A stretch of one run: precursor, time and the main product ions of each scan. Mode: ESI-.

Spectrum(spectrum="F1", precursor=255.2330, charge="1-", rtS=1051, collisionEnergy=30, MZ=[255.233, 73.000], height=[999, 7])

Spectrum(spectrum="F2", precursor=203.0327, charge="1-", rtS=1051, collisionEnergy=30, MZ=[121.030, 59.014], height=[999, 33])

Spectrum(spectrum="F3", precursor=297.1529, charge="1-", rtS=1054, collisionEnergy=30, MZ=[297.153, 183.013, 175.864, 97.032, 181.083], height=[999, 46, 16, 15, 14])

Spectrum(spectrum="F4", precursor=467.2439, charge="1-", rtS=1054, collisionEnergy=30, MZ=[59.014, 121.030, 97.027, 334.242, 407.283, 315.916, 430.775, 67.942], height=[999, 92, 90, 89, 84, 81, 81, 69])

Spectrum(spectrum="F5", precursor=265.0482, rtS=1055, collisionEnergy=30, MZ=[121.030, 96.960, 265.049], height=[999, 207, 52])

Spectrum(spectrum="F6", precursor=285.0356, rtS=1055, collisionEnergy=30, MZ=[121.030, 203.033, 59.014, 141.017, 97.032], height=[999, 319, 114, 58, 45])

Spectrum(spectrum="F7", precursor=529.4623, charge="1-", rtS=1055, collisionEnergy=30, MZ=[529.462, 283.264, 121.030, 97.028, 466.170, 385.367, 130.095, 97.033, 326.799, 66.984, 72.046], height=[999, 164, 159, 145, 143, 131, 126, 124, 122, 119, 111])

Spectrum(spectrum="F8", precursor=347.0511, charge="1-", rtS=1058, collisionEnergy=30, MZ=[121.030, 265.148, 265.049, 203.033, 59.014, 250.833, 265.173, 97.027, 97.033], height=[999, 444, 213, 104, 58, 44, 40, 39, 36])

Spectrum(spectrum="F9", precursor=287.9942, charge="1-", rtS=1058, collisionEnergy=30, MZ=[59.014, 61.988, 227.974, 203.973, 158.939, 206.007], height=[999, 131, 96, 77, 65, 35])

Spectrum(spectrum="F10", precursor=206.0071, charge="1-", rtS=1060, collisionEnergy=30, MZ=[61.988], height=[999])

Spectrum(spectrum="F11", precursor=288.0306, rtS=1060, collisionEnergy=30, MZ=[59.014, 61.988, 203.973, 227.973, 158.939, 71.909, 206.007, 288.030], height=[999, 136, 101, 85, 85, 52, 46, 39])

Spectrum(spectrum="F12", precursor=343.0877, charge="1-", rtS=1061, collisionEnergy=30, MZ=[59.014, 241.056, 178.989, 121.030, 241.020, 283.265, 116.973], height=[999, 245, 110, 71, 69, 41, 35])

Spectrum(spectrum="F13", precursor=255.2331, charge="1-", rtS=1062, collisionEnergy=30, MZ=[255.233, 255.289, 255.178], height=[999, 7, 6])

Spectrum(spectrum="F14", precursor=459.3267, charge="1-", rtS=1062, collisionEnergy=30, MZ=[459.327, 51.039, 97.031, 407.934, 226.968, 71.075], height=[999, 59, 44, 36, 31, 26])

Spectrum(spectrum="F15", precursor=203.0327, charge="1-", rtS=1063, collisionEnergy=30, MZ=[121.030, 59.014], height=[999, 33])

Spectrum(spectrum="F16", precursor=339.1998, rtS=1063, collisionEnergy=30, MZ=[339.200, 73.023, 183.013, 92.928, 97.033, 220.085, 97.028, 184.781, 167.206, 123.968, 174.838, 66.987, 156.996], height=[999, 30, 29, 18, 11, 10, 9, 9, 8, 8, 8, 7, 7])

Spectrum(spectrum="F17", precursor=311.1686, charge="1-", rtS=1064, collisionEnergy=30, MZ=[311.169, 183.012, 97.032, 184.020, 51.959, 229.147, 199.087], height=[999, 45, 20, 9, 6, 5, 5])

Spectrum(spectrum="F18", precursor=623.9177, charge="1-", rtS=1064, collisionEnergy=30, MZ=[59.014, 97.029, 232.976, 244.975, 394.934, 427.234, 115.861, 74.076], height=[999, 508, 448, 408, 269, 215, 198, 192])

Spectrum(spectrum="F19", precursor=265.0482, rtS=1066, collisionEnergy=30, MZ=[121.030, 96.960, 265.050], height=[999, 266, 48])

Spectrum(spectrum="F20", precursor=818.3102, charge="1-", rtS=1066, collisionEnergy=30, MZ=[59.014, 281.251, 97.028, 652.834, 416.412, 188.232], height=[999, 146, 140, 127, 118, 106])

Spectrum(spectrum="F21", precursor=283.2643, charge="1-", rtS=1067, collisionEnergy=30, MZ=[283.264, 201.026], height=[999, 10])

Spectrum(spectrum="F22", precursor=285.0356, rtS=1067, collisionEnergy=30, MZ=[121.030, 203.033, 59.014, 141.017], height=[999, 316, 107, 64])

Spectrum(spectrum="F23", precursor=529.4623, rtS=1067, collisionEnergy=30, MZ=[529.463, 97.028, 97.033, 503.514, 253.188, 83.079, 444.768, 211.821, 80.975, 384.164], height=[999, 308, 235, 212, 182, 173, 167, 166, 154, 150])

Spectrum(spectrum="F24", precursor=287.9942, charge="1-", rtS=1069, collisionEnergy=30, MZ=[59.014, 61.988, 203.973, 227.974, 158.939, 287.995, 206.007], height=[999, 140, 87, 71, 54, 38, 31])

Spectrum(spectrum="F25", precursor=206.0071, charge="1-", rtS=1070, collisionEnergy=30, MZ=[61.988], height=[999])

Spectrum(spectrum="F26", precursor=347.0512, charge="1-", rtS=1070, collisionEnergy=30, MZ=[121.030, 265.148, 265.047, 203.033, 96.960, 59.014, 97.028, 331.881, 81.990, 177.908, 89.902, 152.913, 95.991], height=[999, 594, 258, 110, 102, 67, 50, 44, 41, 38, 37, 36, 34])

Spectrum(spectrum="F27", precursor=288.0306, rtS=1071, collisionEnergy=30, MZ=[59.014, 61.988, 203.973, 227.973, 158.939, 206.007, 288.031], height=[999, 160, 95, 95, 53, 41, 34])

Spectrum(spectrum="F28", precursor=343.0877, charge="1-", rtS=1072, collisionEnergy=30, MZ=[59.014, 241.056, 178.988, 71.912, 121.030, 241.020, 97.029, 71.908], height=[999, 228, 116, 108, 67, 52, 48, 31])

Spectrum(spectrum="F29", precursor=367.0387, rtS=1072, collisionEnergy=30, MZ=[121.030, 203.033, 59.014, 141.017, 285.270, 97.031], height=[999, 436, 134, 84, 56, 40])

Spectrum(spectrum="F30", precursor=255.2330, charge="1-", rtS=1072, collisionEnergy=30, MZ=[255.233, 255.289, 255.178], height=[999, 7, 6])

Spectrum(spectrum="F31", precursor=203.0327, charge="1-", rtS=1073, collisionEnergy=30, MZ=[121.030, 59.014], height=[999, 34])

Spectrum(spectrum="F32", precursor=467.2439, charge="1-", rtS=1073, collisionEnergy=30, MZ=[59.014, 97.030, 294.244, 150.980], height=[999, 251, 133, 125])

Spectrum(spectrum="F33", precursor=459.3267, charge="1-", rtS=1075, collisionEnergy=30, MZ=[459.327, 97.029, 51.038, 236.767, 64.940, 444.047, 161.893, 418.240, 162.936, 190.948, 118.897, 70.891], height=[999, 53, 49, 34, 34, 33, 33, 32, 32, 32, 31, 28])

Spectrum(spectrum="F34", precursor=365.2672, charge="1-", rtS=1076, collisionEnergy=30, MZ=[283.264, 365.268, 59.014, 201.025, 118.970], height=[999, 227, 128, 64, 40])

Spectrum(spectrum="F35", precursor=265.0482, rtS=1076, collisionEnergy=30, MZ=[121.030, 96.960, 265.049], height=[999, 244, 55])

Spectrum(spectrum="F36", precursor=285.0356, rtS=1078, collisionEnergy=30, MZ=[121.030, 203.033, 59.014, 141.017, 97.028], height=[999, 283, 114, 46, 30])

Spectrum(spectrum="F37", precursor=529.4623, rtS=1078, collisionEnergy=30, MZ=[529.462, 403.659, 274.825, 138.179, 62.082, 233.221, 217.145, 319.329], height=[999, 120, 110, 99, 96, 94, 92, 88])

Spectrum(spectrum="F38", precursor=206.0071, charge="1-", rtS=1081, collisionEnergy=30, MZ=[61.988], height=[999])

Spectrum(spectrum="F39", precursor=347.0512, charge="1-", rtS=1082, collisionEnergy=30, MZ=[121.030, 265.148, 265.049, 203.033, 97.029, 59.014, 69.063], height=[999, 622, 306, 129, 78, 55, 41])

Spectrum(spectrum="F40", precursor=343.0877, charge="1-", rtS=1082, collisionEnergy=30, MZ=[59.014, 241.056, 178.989, 121.030, 241.020, 97.030], height=[999, 245, 141, 55, 49, 39])

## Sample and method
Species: Mus musculus
Mass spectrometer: Thermo Q Exactive Plus Orbitrap
Preparation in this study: Cell pellets extracted with methyl-tert-butyl ether in HCl/methanol with SPLASH lipid standards; organic phase dried. Reversed-phase C18 LC (Vanquish Horizon), Q Exactive Plus, positive and negative modes, ddMS2.
Sample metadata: time: 48 hours after transfection; material: Neuro2A cells; method: negative ionization, reversed phase lipidomics; strain: N2A Piezo1 knockout cell line; chromatography: Reversed phase; Agilent InfinityLab Poroshell 120 EC-C18 (100 x 3mm,2.7um)
Dataset: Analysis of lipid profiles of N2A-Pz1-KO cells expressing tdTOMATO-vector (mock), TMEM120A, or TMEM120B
